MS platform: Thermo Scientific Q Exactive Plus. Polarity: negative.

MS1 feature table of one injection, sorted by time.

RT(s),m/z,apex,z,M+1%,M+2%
420,591.324,4.0e5,1,27,6
420,214.880,3.0e5,-,-,-
420,216.877,9.5e4,-,-,-
421,147.045,8.6e5,1,9,-
421,605.303,5.9e5,1,26,8
421,246.075,2.1e5,-,-,-
421,622.293,1.3e5,1,28,-
421,431.098,1.1e5,1,21,-
421,250.034,2.9e5,1,10,-
421,403.161,2.3e5,1,21,-
422,373.151,1.3e5,1,14,-
422,225.077,8.1e5,1,11,-
422,461.185,1.9e5,1,24,-
423,447.261,1.0e5,1,28,-
423,263.078,1.2e5,2,23,-
424,387.109,1.1e5,1,24,-
424,162.056,1.9e5,1,10,-
425,299.114,1.4e5,1,16,-
425,261.134,1.2e5,1,18,-
425,610.320,1.1e5,1,32,-
425,225.113,1.7e5,1,14,-
425,106.042,1.3e5,-,-,-
425,419.135,1.3e5,1,25,-
425,355.984,1.1e5,1,14,-
425,209.082,9.7e4,-,-,-
425,233.043,1.1e6,1,9,1
425,311.150,2.7e5,1,16,-
425,310.986,2.4e5,1,14,20
425,431.043,1.7e5,1,22,12
425,187.038,1.5e5,-,-,-
425,84.009,1.2e5,-,-,-
425,318.994,1.1e5,-,-,-
425,551.101,1.1e5,1,34,33
425,448.033,1.1e5,-,-,-
426,146.966,9.0e5,-,-,-
426,101.024,2.3e5,-,-,-
426,341.088,1.7e5,-,-,-
426,544.259,1.1e5,1,43,-
426,695.371,1.1e5,-,-,-
427,283.155,5.5e5,1,15,-
427,346.151,2.2e5,-,-,-
428,206.083,2.4e5,1,11,-
428,573.277,1.2e5,1,30,-
429,203.129,1.6e5,1,10,-
429,359.114,1.1e5,-,-,-
430,426.179,3.0e5,1,24,-
430,347.125,1.4e5,1,19,-
431,183.067,3.1e5,1,10,-
431,139.077,1.9e5,1,8,-
432,146.966,5.8e5,-,-,-
433,635.350,7.5e5,1,26,7
433,431.222,5.5e5,1,22,4
433,652.340,2.7e5,1,29,7
433,187.861,2.4e5,-,-,-
433,189.858,1.5e5,-,-,-
433,288.128,1.1e5,1,15,-
433,399.193,1.0e5,1,24,-
434,89.025,1.2e6,-,-,-
434,253.072,5.7e5,-,-,-
434,649.329,5.6e5,1,33,9
434,164.036,1.2e5,-,-,-
434,666.320,1.1e5,1,33,-
435,468.247,7.2e5,1,23,4
435,531.243,1.6e5,1,24,-
435,359.660,1.1e5,2,39,-
435,218.086,1.0e5,-,-,-
437,193.051,4.2e5,1,11,-
438,245.093,5.1e5,1,14,-
439,427.234,1.5e5,1,22,-
439,89.025,1.1e6,-,-,-
439,305.151,3.2e5,1,16,-
439,333.098,1.8e5,1,18,-
439,171.067,1.8e5,1,9,-
439,223.062,1.6e5,1,10,-
440,246.075,5.4e5,2,25,-
441,361.224,1.7e5,1,21,-
442,217.108,5.1e5,1,10,-
442,617.302,1.1e5,-,-,-
442,329.103,9.8e4,1,18,-
444,146.966,5.4e5,-,-,-
444,302.617,4.1e5,2,34,-
444,371.135,1.3e5,1,18,-
444,331.140,1.2e5,1,16,15
444,316.167,1.2e5,1,20,-
444,186.114,1.1e5,1,11,-
444,204.063,1.1e5,-,-,-
445,229.145,1.4e5,1,13,-
445,696.366,2.7e5,1,31,8
446,125.097,1.2e5,1,11,-
447,693.355,5.6e5,1,33,8
447,540.304,1.5e5,1,32,-
448,386.106,1.3e5,1,19,-
448,262.070,1.5e5,2,27,-
449,409.141,8.6e5,1,26,5
449,272.054,6.4e5,1,13,-
449,289.044,4.5e5,1,12,-
449,431.122,2.9e5,1,21,-
449,158.061,2.2e5,-,-,-
449,255.088,1.7e5,1,12,-
449,303.992,1.2e5,1,15,14
449,205.065,1.0e5,-,-,-
450,524.269,9.8e4,1,34,-
452,317.140,1.5e5,1,22,-
452,263.150,1.0e5,1,13,-
452,245.094,4.8e5,1,14,-
453,305.151,4.0e5,1,16,-
453,317.115,2.7e5,1,19,-
453,267.051,2.3e5,1,14,-
453,209.046,9.8e4,-,-,-
454,287.187,1.1e5,1,18,-
454,243.161,2.4e5,1,14,-
454,392.183,1.7e5,-,-,-
454,661.329,1.0e5,1,34,-
455,286.166,1.5e5,1,14,-
456,361.130,2.3e5,1,21,-
456,193.051,1.8e5,1,11,-
456,740.393,2.9e5,1,32,8
456,241.109,2.1e5,1,14,-
456,373.151,1.1e5,1,17,-
457,395.132,1.5e5,-,-,-
457,547.183,1.6e5,1,32,-
458,737.382,5.3e5,1,36,10
459,186.114,4.2e5,1,9,-
459,112.986,9.1e5,-,-,-
460,447.206,4.9e5,1,23,4
460,385.169,1.5e5,1,19,5
461,427.234,6.8e5,1,24,4
461,444.224,1.7e5,1,27,-
462,146.966,5.9e5,-,-,-
462,297.098,5.8e5,1,14,-
463,455.169,9.7e4,1,23,-
464,89.025,1.2e6,-,-,-
464,691.376,1.1e6,1,34,8
464,335.162,3.7e5,1,19,-
464,324.121,1.8e5,1,18,-
465,89.025,1.1e6,-,-,-
465,269.176,1.3e5,1,15,-
466,302.617,3.3e5,2,28,-
466,784.442,2.5e5,1,37,9
467,195.811,1.2e5,-,-,-
468,146.966,5.7e5,-,-,-
469,781.431,5.3e5,1,37,11
469,319.130,1.9e5,-,-,-
469,455.169,9.8e4,1,19,-
469,287.612,1.0e5,2,38,-
469,144.046,7.2e5,-,-,-
469,310.130,1.4e5,1,19,-
471,146.966,5.7e5,-,-,-
471,324.121,9.4e4,-,-,-
471,343.140,2.9e5,1,17,-
472,239.129,9.5e4,1,14,-
473,367.213,6.1e5,1,21,2
474,445.191,2.9e5,1,44,-
474,383.198,1.6e5,1,24,-
475,735.403,9.4e5,1,37,9
475,289.166,3.5e5,1,14,-
475,209.046,2.4e5,1,11,-
475,381.102,2.0e5,1,17,-
475,231.124,1.5e5,1,13,-
476,567.315,3.2e5,1,26,-
477,828.469,2.9e5,1,37,9
477,487.238,2.3e5,1,27,-
477,305.151,1.3e5,1,15,-
477,592.205,1.2e5,1,32,-
477,90.164,1.0e5,-,-,-
477,89.024,1.2e6,-,-,-
477,197.119,1.1e6,1,12,-
477,304.104,3.2e5,1,13,-
477,263.090,3.2e5,1,11,-
477,326.086,1.2e5,1,15,-
477,483.224,1.1e5,1,29,-
477,326.125,9.8e4,1,21,-
478,245.565,2.5e5,2,23,-
479,287.150,6.9e5,1,15,1
479,310.130,1.5e5,1,18,-
479,825.458,5.0e5,1,40,12
479,317.115,1.2e5,1,16,-
482,146.966,6.2e5,-,-,-
482,237.062,7.3e5,1,5,7
482,238.073,3.9e5,1,15,-
482,300.058,1.1e5,-,-,-
483,229.145,1.7e5,1,12,-
483,418.235,9.8e4,1,21,-
483,447.206,3.7e5,-,-,-
483,401.088,2.5e5,1,23,-
483,197.082,2.0e5,1,12,-
484,89.025,1.2e6,-,-,-
484,167.072,6.1e5,1,9,-
484,341.125,6.0e5,1,16,-
485,779.451,7.5e5,1,40,11
485,387.130,1.4e5,1,22,-
485,413.209,1.1e5,1,24,-
486,157.087,2.3e5,-,-,-
486,195.811,1.1e5,-,-,-
486,872.522,2.3e5,1,40,12
487,445.191,9.7e5,1,24,-
487,157.087,3.4e5,1,8,-
487,145.087,1.8e5,1,8,-
488,359.126,1.9e5,1,20,-
488,869.511,3.9e5,1,42,14
488,451.162,2.6e5,1,25,5
488,325.166,2.2e5,1,19,-
489,269.046,3.1e5,1,15,-
489,319.130,2.0e5,1,16,-
489,289.112,9.5e4,-,-,-
490,389.092,1.6e5,1,15,-
490,243.124,9.9e5,1,14,-
490,146.966,5.8e5,-,-,-
491,457.210,1.2e5,1,26,-
491,418.235,1.1e5,1,20,-
492,547.183,2.5e5,1,32,5
492,447.178,1.3e5,1,22,-
492,482.263,9.8e4,1,23,-
493,359.114,5.9e5,1,21,-
493,345.229,1.1e5,1,17,-
494,89.025,1.2e6,-,-,-
494,823.479,6.8e5,1,39,12
494,209.080,1.5e5,1,10,-
494,302.618,1.2e5,2,35,-
494,512.269,1.1e5,1,26,-
495,252.573,1.1e6,2,24,-
495,916.551,2.1e5,1,46,13
495,506.153,1.7e5,1,25,7
495,529.339,1.6e5,1,30,-
495,220.098,1.4e5,1,16,-
495,239.129,1.2e5,-,-,-
495,443.219,3.4e5,1,23,4
495,331.156,3.1e5,1,21,-
495,506.215,2.6e5,1,31,-
495,365.209,1.2e5,1,18,-
496,487.238,3.3e5,1,27,-
496,303.135,2.8e5,1,19,-
496,173.082,2.6e5,1,8,-
496,455.252,1.1e5,1,27,-
496,428.194,1.1e6,-,-,-
496,335.162,4.2e5,1,17,3
496,605.299,1.2e5,1,39,-
497,461.186,8.6e5,1,24,2
497,361.130,5.4e5,1,20,3
497,230.089,1.3e5,2,21,-
498,913.540,3.4e5,1,40,14
498,280.976,1.0e5,1,12,24
499,112.986,1.1e6,-,-,-
499,431.211,4.4e5,1,23,4
499,135.045,2.0e5,1,7,-
500,355.104,2.6e5,1,17,-
500,473.277,1.6e5,1,32,-
500,203.129,1.1e5,-,-,-
500,513.235,1.1e5,1,26,-
500,245.140,2.6e5,1,11,-
500,391.141,1.0e5,1,22,-
501,146.966,6.1e5,-,-,-
501,385.151,5.6e5,1,18,4
501,269.046,2.3e5,1,18,-
501,405.156,1.3e5,1,21,-
501,283.119,1.2e5,1,14,-
502,238.078,2.4e5,2,24,-
503,428.194,1.1e6,1,28,5
503,867.532,5.2e5,1,41,13
503,960.562,1.7e5,1,48,18
503,197.808,1.2e5,-,-,-
504,431.156,2.5e5,1,19,4
504,347.114,2.0e5,1,21,-
504,293.130,1.6e5,1,21,-
505,302.617,6.2e5,2,32,-
505,401.182,9.6e4,1,19,-
505,209.095,1.1e5,-,-,-
506,957.551,2.8e5,1,46,18
506,417.159,7.9e5,1,19,3
506,545.259,1.7e5,1,22,-
506,528.268,1.2e5,1,27,-
507,486.254,2.9e5,1,28,-
507,445.136,1.0e5,1,21,-
507,146.966,7.2e5,-,-,-
507,137.025,2.6e5,1,7,-
507,431.211,1.9e5,1,19,-
507,501.265,1.5e5,1,24,-
508,259.109,1.3e5,1,14,-
508,273.171,1.4e5,1,15,-
509,146.966,7.9e5,-,-,-
509,281.140,2.7e5,1,16,-
509,333.229,1.6e5,1,17,-
509,535.376,1.5e5,1,33,-
509,330.099,1.4e5,1,17,-
509,557.291,1.4e5,1,32,-
510,89.025,1.2e6,-,-,-
510,381.192,1.0e5,1,21,-
510,911.561,4.4e5,1,49,15
510,1004.590,1.5e5,1,52,15
510,352.155,1.4e5,2,31,-
511,384.149,1.9e5,-,-,-
511,375.145,5.3e5,1,21,3
511,414.123,2.5e5,1,19,-
513,349.003,1.4e5,1,18,-
513,461.186,1.9e5,1,23,-
513,373.130,1.4e5,1,21,-
513,1001.579,2.7e5,1,47,18
515,287.612,1.1e5,2,31,-
515,255.088,2.2e5,1,16,-
515,459.170,2.1e5,1,22,-
516,431.211,1.6e5,1,20,-
516,429.177,4.7e5,1,24,-
516,512.269,2.7e5,1,30,-
516,399.130,2.3e5,1,19,-
516,466.235,1.4e5,1,27,-
517,332.141,1.4e5,1,20,-
518,443.175,4.8e5,1,23,-
518,955.571,3.7e5,1,46,14
518,343.213,1.9e5,1,19,-
518,387.109,1.4e5,1,18,-
518,1048.618,1.2e5,1,47,20
518,475.183,4.2e5,1,25,5
518,387.185,1.9e5,1,21,-
518,466.293,1.0e5,1,25,-
519,526.285,3.9e5,1,30,5
520,267.161,8.6e5,1,15,-
520,146.966,6.1e5,-,-,-
520,343.086,5.3e5,1,15,3
520,255.114,1.7e5,1,16,-
520,197.082,2.4e5,1,11,-
520,153.092,1.3e5,1,8,-
521,1045.607,2.4e5,1,48,20
521,301.203,9.7e4,1,19,-
522,540.265,1.3e5,1,37,-
523,315.136,1.8e5,-,-,-
523,397.224,1.3e5,1,25,-
523,489.162,9.9e4,1,25,-
523,241.109,3.3e5,1,12,-
523,288.128,1.0e5,1,13,-
524,584.291,2.0e5,1,36,-
525,569.334,1.5e5,1,33,-
525,380.147,2.5e5,1,20,-
525,466.235,1.9e5,1,30,-
525,155.108,1.5e5,-,-,-
525,1092.625,1.1e5,1,52,18
526,999.599,3.0e5,1,56,17
526,429.196,2.3e5,1,25,-
527,319.167,4.9e5,1,18,2
527,257.166,3.0e5,1,16,-
527,365.172,2.8e5,1,22,5
527,301.156,1.2e5,1,20,-
527,466.293,1.0e5,1,25,-
528,459.170,6.5e5,1,24,3
528,1089.614,2.1e5,1,50,21
528,229.081,2.1e5,2,24,-
528,445.191,3.0e5,1,26,-
529,89.025,1.1e6,-,-,-
529,510.290,2.1e5,1,32,-
529,352.177,1.3e5,1,18,-
529,448.192,1.2e5,1,26,-
530,473.203,4.4e5,1,26,4
530,216.877,1.2e5,-,-,-
530,257.130,4.3e5,1,17,-
530,214.880,3.9e5,-,-,-
530,443.157,2.3e5,1,20,-
530,241.899,1.9e5,-,-,-
530,331.131,1.3e5,1,18,-
530,582.273,1.3e5,1,32,-
530,391.141,1.0e5,1,22,-
531,199.098,1.2e6,1,11,-
532,112.986,1.1e6,-,-,-
532,1119.662,1.1e6,1,54,20
532,519.209,6.4e5,1,25,6
532,146.966,6.0e5,-,-,-
532,431.211,3.4e5,1,23,-
532,1043.628,2.6e5,1,53,18
533,383.154,1.5e5,1,17,-
533,443.175,1.4e5,-,-,-
533,283.155,1.2e5,1,20,-
534,200.130,1.7e5,1,12,-
534,359.172,2.1e5,1,20,-
534,482.288,1.5e5,-,-,-
535,146.966,6.1e5,-,-,-
535,1134.644,9.9e4,1,41,-
536,243.124,1.1e6,1,13,-
536,89.025,1.0e6,-,-,-
536,297.098,7.7e5,1,15,2
536,459.170,2.9e5,1,22,-
536,319.167,5.9e5,1,17,2
536,257.166,3.0e5,1,17,-
536,365.172,2.8e5,1,18,4
536,245.140,2.2e5,1,16,-
536,448.192,1.2e5,1,23,-
536,301.156,1.2e5,1,24,-
537,1133.641,1.9e5,-,-,-
538,187.861,3.8e5,-,-,-
538,351.107,9.8e4,1,20,-
538,1163.688,8.2e5,1,58,20
539,1087.635,2.0e5,1,58,20
539,229.108,1.1e5,1,15,-
540,416.199,1.4e5,1,30,-
540,411.239,1.1e5,1,26,-
540,429.196,3.6e5,1,25,-
540,431.212,1.6e5,1,25,-
540,313.120,9.7e4,1,18,-
540,943.529,3.0e5,1,52,17
540,568.296,1.6e5,1,36,-
540,333.146,1.5e5,1,21,-
541,146.966,6.3e5,-,-,-
541,517.230,3.9e5,1,24,4
